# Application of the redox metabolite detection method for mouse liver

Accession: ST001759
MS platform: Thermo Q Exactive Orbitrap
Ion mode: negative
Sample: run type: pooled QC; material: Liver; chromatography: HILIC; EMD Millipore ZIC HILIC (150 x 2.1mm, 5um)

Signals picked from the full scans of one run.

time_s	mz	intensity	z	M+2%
1124	135.971	3.2e5	-	-
1124	176.028	3.0e4	-	-
1128	89.024	3.6e5	-	-
1128	100.986	2.3e5	-	-
1130	140.978	1.3e5	-	-
1131	257.982	3.2e4	-	-
1137	244.906	4.5e4	-	-
1139	154.948	6.8e4	-	-
1139	234.945	5.3e4	-	-
1140	294.912	5.4e4	-	-
1140	135.971	3.0e5	-	-
1140	146.966	1.0e5	-	-
1140	376.861	5.1e4	-	-
1142	194.952	8.8e4	-	-
1143	140.978	1.6e5	-	-
1143	316.894	4.7e4	-	-
1143	239.140	3.3e4	-	-
1143	220.147	2.8e4	-	-
1145	115.076	3.0e5	-	-
1146	100.986	2.9e5	-	-
1146	121.030	2.4e5	-	-
1146	115.004	8.2e4	-	-
1146	310.878	4.4e4	-	-
1148	306.985	1.3e5	-	-
1148	364.991	6.5e4	-	-
1148	257.981	5.0e4	-	-
1148	135.971	3.2e5	-	-
1148	124.007	6.1e4	-	-
1148	416.948	4.3e4	-	-
1148	195.051	3.5e4	-	-
1149	94.993	3.3e5	-	-
1149	116.929	3.1e5	-	-
1149	382.866	3.4e4	-	-
1151	288.887	4.2e4	-	-
1152	350.871	3.8e4	-	-
1152	434.844	6.9e4	-	-
1152	200.958	5.5e4	-	-
1152	300.917	3.8e4	-	-
1152	352.895	3.0e4	-	-
1154	262.908	1.2e5	-	-
1154	328.879	1.1e5	-	-
1154	355.879	5.2e4	-	-
1155	394.852	7.8e4	-	-
1155	388.865	3.0e4	-	-
1155	340.910	2.8e4	-	-
1157	306.922	6.3e4	-	-
1159	456.835	2.8e4	-	-
1160	266.929	7.9e4	-	-
1160	356.885	3.2e4	-	-
1162	291.895	9.6e4	-	-
1162	303.903	3.3e4	-	-
1162	336.889	3.1e4	-	-
1163	500.815	4.2e4	-	-
1163	350.893	2.8e4	-	-
1163	114.020	2.8e4	-	-
1165	89.024	3.7e5	-	-
1165	115.076	2.7e5	-	-
1165	438.866	2.9e4	-	-
1166	364.874	1.1e5	-	-
1166	397.860	8.7e4	2	-
1166	311.892	8.6e4	-	-
1166	450.842	7.8e4	-	-
1166	523.820	6.9e4	-	-
1166	478.858	5.5e4	-	-
1167	462.849	3.0e4	-	-
1168	417.856	8.6e4	-	-
1168	220.147	3.4e4	-	-
1168	403.875	3.0e4	-	-
1169	682.771	5.3e4	1	-
1169	576.803	4.8e4	-	-
1169	874.704	3.7e4	-	-
1169	560.318	3.4e4	2	-
1171	609.791	4.6e4	-	-
1171	864.724	4.4e4	-	-
1172	503.824	4.3e4	-	-
1172	89.024	3.9e5	-	-
1172	579.812	5.8e4	-	-
1172	788.737	4.0e4	-	-
1172	93.019	3.2e4	-	-
1172	402.873	2.9e4	-	-
1174	662.772	4.7e4	-	-
1174	894.701	3.9e4	-	-
1174	441.864	3.9e4	-	-
1174	507.835	3.0e4	1	-
1174	314.900	2.8e4	-	-
1175	344.878	1.1e5	-	-
1175	348.388	6.3e4	2	-
1175	386.881	5.8e4	-	-
1175	852.718	2.9e4	-	-
1177	116.929	2.6e5	-	-
1177	101.981	3.9e4	-	-
1178	652.791	7.9e4	-	-
1178	686.281	2.8e4	-	-
1178	715.756	3.8e4	-	-
1178	470.838	3.4e4	-	-
1178	409.867	3.3e4	-	-
1178	384.876	3.1e4	-	-
1180	121.030	2.6e5	-	-
1180	629.787	4.6e4	-	-
1180	754.087	3.5e4	-	-
1180	739.262	3.0e4	2	-
1180	683.443	2.9e4	-	-
1181	824.729	4.0e5	1	-
1181	718.764	3.2e5	1	-
1181	268.924	2.3e5	-	-
1181	738.760	1.5e5	1	-
1181	771.748	1.3e5	-	-
1181	844.728	1.1e5	-	-
1181	613.802	4.8e4	-	-
1181	526.828	4.8e4	-	-
1181	335.900	4.3e4	-	-
1181	412.886	4.0e4	-	-
1181	768.740	3.6e4	-	-
1181	983.676	3.4e4	-	-
1181	419.867	3.2e4	-	-
1181	484.851	2.9e4	-	-
1183	80.012	7.1e4	-	-
1183	908.710	5.0e4	-	-
1183	666.283	3.6e4	-	-
1183	772.249	3.4e4	-	-
1183	931.697	3.2e4	-	-
1183	633.297	3.2e4	-	-
1183	492.845	3.1e4	-	-
1183	333.899	2.8e4	-	-
1184	312.914	3.2e5	1	4
1184	632.795	2.1e5	-	-
1184	665.781	2.0e5	-	-
1184	685.779	1.7e5	1	-
1184	791.744	1.4e5	1	-
1184	372.894	6.5e4	-	-
1184	556.807	5.9e4	-	-
1184	802.741	5.6e4	-	-
1184	758.759	5.1e4	-	-
1184	970.687	4.7e4	-	-
1184	719.266	4.7e4	-	-
1184	789.409	4.4e4	-	-
1184	229.935	4.3e4	-	-
1184	246.942	3.7e4	-	-
1184	694.767	3.0e4	-	-
1185	506.832	3.8e5	-	-
1185	439.863	5.5e4	-	-
1186	546.825	2.9e5	-	-
1186	897.709	8.8e4	-	-
1186	877.713	8.0e4	-	-
1186	453.850	7.2e4	-	-
1186	368.384	5.6e4	2	-
1186	950.693	5.2e4	-	-
1186	735.752	4.5e4	-	-
1186	767.418	3.3e4	-	-
1186	825.231	3.0e4	-	-
1186	83.014	2.9e4	-	-
1186	116.080	2.9e4	-	-
1186	224.083	2.9e4	-	-
1187	184.968	3.5e5	-	-
1187	930.694	2.3e5	-	-
1187	559.816	1.8e5	-	-
1187	401.370	6.1e4	-	-
1187	838.063	5.1e4	-	-
1187	792.246	4.7e4	-	-
1187	613.301	4.2e4	-	-
1187	841.719	4.0e4	-	-
1187	295.907	3.5e4	-	-
1189	144.976	1.8e5	-	-
1189	166.958	1.5e5	-	-
1189	96.988	8.3e4	-	-
1189	134.986	5.4e4	-	-
1189	123.902	4.1e4	-	-
1189	860.053	4.1e4	-	-
1189	416.947	3.6e4	-	-
1189	666.783	2.9e4	-	-
1189	852.714	2.8e4	-	-
1190	272.922	4.1e4	-	-
1190	821.721	3.5e4	-	-
1190	874.704	3.5e4	-	-
1190	515.831	3.1e4	-	-
1190	93.019	3.1e4	-	-
1192	89.024	3.4e5	-	-
1193	640.782	4.3e4	1	-
1193	156.943	1.0e5	-	-
1193	673.770	5.9e4	-	-
1193	726.751	5.0e4	-	-
1193	779.735	3.3e4	-	-
1194	693.766	5.0e4	-	-
1195	746.748	3.5e4	-	-
1195	832.716	2.8e4	-	-
1196	567.802	3.8e4	-	-
1196	408.855	1.4e5	1	-
1196	355.873	1.4e5	1	-
1196	120.972	1.2e5	-	-
1196	840.705	8.7e4	1	-
1196	620.786	5.4e4	-	-
1196	946.670	3.8e4	-	-
1196	372.861	3.5e4	-	-
1196	107.050	3.0e4	-	-
1196	93.019	2.8e4	-	-
1197	681.757	2.8e4	-	-
1198	628.773	1.1e5	-	-
1198	734.738	6.8e4	-	-
1198	257.982	3.7e4	-	-
1198	617.777	2.8e4	-	-
1199	375.869	8.2e4	-	-
1199	562.800	8.0e4	-	-
1199	668.765	3.1e4	-	-
1199	116.960	3.8e5	-	-
1199	425.843	4.3e4	-	-
1199	962.645	3.2e4	-	-
1201	416.842	3.1e5	1	5
1201	350.871	2.8e5	-	-
1201	456.835	1.6e5	-	-
1201	522.806	1.2e5	-	-
1201	538.780	7.8e4	-	-
1201	578.774	6.1e4	-	-
1201	363.860	6.0e4	-	-
1201	194.906	5.8e4	-	-
1201	856.679	4.4e4	-	-
1201	352.866	3.7e4	-	-
1201	410.825	3.6e4	-	-
1201	872.652	3.5e4	-	-
1201	405.847	3.4e4	-	-
1201	750.714	3.4e4	-	-
1201	684.741	3.1e4	-	-
1201	328.889	2.8e4	-	-
1201	433.831	2.8e4	-	-
1201	116.072	2.8e4	-	-
1202	644.746	6.2e4	-	-
1202	89.024	3.4e5	-	-
1202	310.878	3.0e5	1	7
1202	424.829	5.5e4	-	-
1202	766.687	2.9e4	-	-
1203	594.748	3.7e4	-	-
1204	432.816	2.2e5	1	14
1204	138.942	2.0e5	-	-
1204	472.809	1.1e5	-	-
1204	178.934	1.1e5	-	-
1204	660.721	4.7e4	-	-
1204	246.904	3.7e4	-	-
1204	344.853	3.6e4	-	-
1204	368.842	3.2e4	-	-
1205	72.970	2.8e5	-	-
1205	306.985	9.5e4	-	-
1205	488.783	7.3e4	-	-
1205	554.755	6.1e4	-	-
1205	257.982	6.0e4	-	-
1205	364.991	6.0e4	-	-
1205	124.007	4.8e4	-	-
1205	191.020	4.4e4	-	-
1205	145.014	4.2e4	-	-
1205	416.948	4.2e4	-	-
1205	206.912	3.9e4	-	-
1205	503.055	3.9e4	-	-
1205	174.041	3.8e4	-	-
1205	198.990	2.9e4	-	-
1206	366.845	1.9e5	-	-
1206	676.696	2.9e4	-	-
1207	326.852	2.3e5	1	18
1207	448.790	1.4e5	1	24
1207	570.729	6.3e4	-	-
1207	262.878	5.9e4	-	-
1207	384.816	3.5e4	-	-
1207	610.723	3.4e4	-	-
1207	282.903	2.9e4	-	-
1208	382.818	1.6e5	-	-
1208	464.764	1.3e5	-	-
1208	139.976	9.5e4	-	-
1208	222.924	4.0e4	-	-
1208	238.889	3.2e4	-	-
1208	86.025	3.0e4	-	-
1208	506.753	2.8e4	-	-
1209	586.703	5.8e4	-	-
1210	260.880	3.4e5	-	-
1210	342.826	2.4e5	1	20
1210	504.756	6.1e4	-	-
1210	520.731	5.9e4	-	-
1210	466.762	3.8e4	-	-
1210	588.701	2.9e4	-	-
1211	400.791	4.8e4	-	-
1213	480.738	1.2e5	-	-
1213	580.695	3.2e4	-	-
1214	398.793	1.5e5	-	-
1214	602.676	5.9e4	-	-
1214	536.704	5.3e4	-	-
1214	482.736	4.9e4	-	-
1214	298.877	3.6e4	-	-
1216	121.030	2.7e5	-	-
1216	220.147	3.6e4	-	-
1216	718.609	3.0e4	-	-
1216	620.651	3.0e4	-	-
1216	740.592	2.8e4	-	-
1217	89.024	3.5e5	-	-
1219	358.800	2.7e5	1	-
1219	118.958	2.2e5	-	-
1219	320.844	5.2e4	-	-
1219	159.103	3.1e4	-	-
1219	116.964	2.9e4	-	-
1220	598.667	3.3e4	-	-
1220	756.568	3.1e4	-	-
1222	414.766	1.7e5	-	-
1222	254.872	4.4e4	-	-
1222	538.702	3.6e4	-	-
1223	306.986	1.3e5	-	-
1223	432.922	1.1e5	-	-
1223	195.051	1.0e5	-	-
1223	364.992	8.4e4	-	-
1223	257.982	7.5e4	-	-
1223	93.018	2.7e4	-	-
1225	416.764	6.5e4	-	-
1225	618.653	6.4e4	-	-
1225	232.905	3.1e4	-	-
1226	118.958	2.9e5	-	-
1226	894.479	2.8e4	-	-
1229	314.851	4.0e4	-	-
1229	498.710	7.0e4	-	-
1229	552.678	5.9e4	-	-
1229	636.624	4.6e4	-	-
1229	118.964	3.8e4	-	-
1229	298.862	3.2e4	-	-
1231	496.712	1.4e5	-	-
1231	162.948	9.4e4	-	-
1231	74.968	9.4e4	-	-
1231	634.626	7.3e4	-	-
1231	514.684	6.9e4	-	-
1231	237.865	3.5e4	-	-
1231	161.953	2.9e4	-	-
1232	338.816	5.8e4	-	-
1232	118.958	3.2e5	-	-
1232	216.916	1.6e5	-	-
1232	650.600	5.2e4	-	-
1232	568.653	4.2e4	-	-
1234	154.916	3.4e5	-	-
1234	139.976	2.2e5	-	-
1234	376.772	1.2e5	-	-
1234	172.926	8.3e4	-	-
1234	652.598	4.2e4	-	-
1234	257.982	4.0e4	-	-
1234	734.583	3.8e4	-	-
1234	476.728	3.6e4	-	-
1234	396.961	3.2e4	-	-
1234	874.494	3.0e4	-	-
1235	238.859	2.8e5	-	-
1235	612.645	5.3e4	-	-
1235	95.986	3.5e5	-	-
1235	198.905	3.5e5	-	-
1235	336.818	1.9e5	-	-
1235	430.740	1.6e5	1	41
1235	512.686	1.5e5	-	-
1235	294.826	1.4e5	-	-
1235	436.774	7.5e4	-	-
1235	596.669	6.0e4	-	-
1235	156.914	5.9e4	-	-
1235	614.642	4.0e4	-	-
1237	374.774	3.1e5	-	-
1237	200.904	5.2e4	-	-
1237	134.970	4.3e4	-	-
1237	774.539	3.9e4	-	-
1237	772.541	3.3e4	-	-
1237	736.582	2.9e4	-	-
1238	392.786	3.0e4	-	-
1238	474.731	5.7e4	-	-
1238	438.772	3.3e4	-	-
1238	97.984	3.1e4	-	-
1240	554.677	3.3e4	-	-
1246	224.166	3.3e4	-	-
1248	360.798	8.0e4	-	-
1255	93.019	2.8e4	-	-
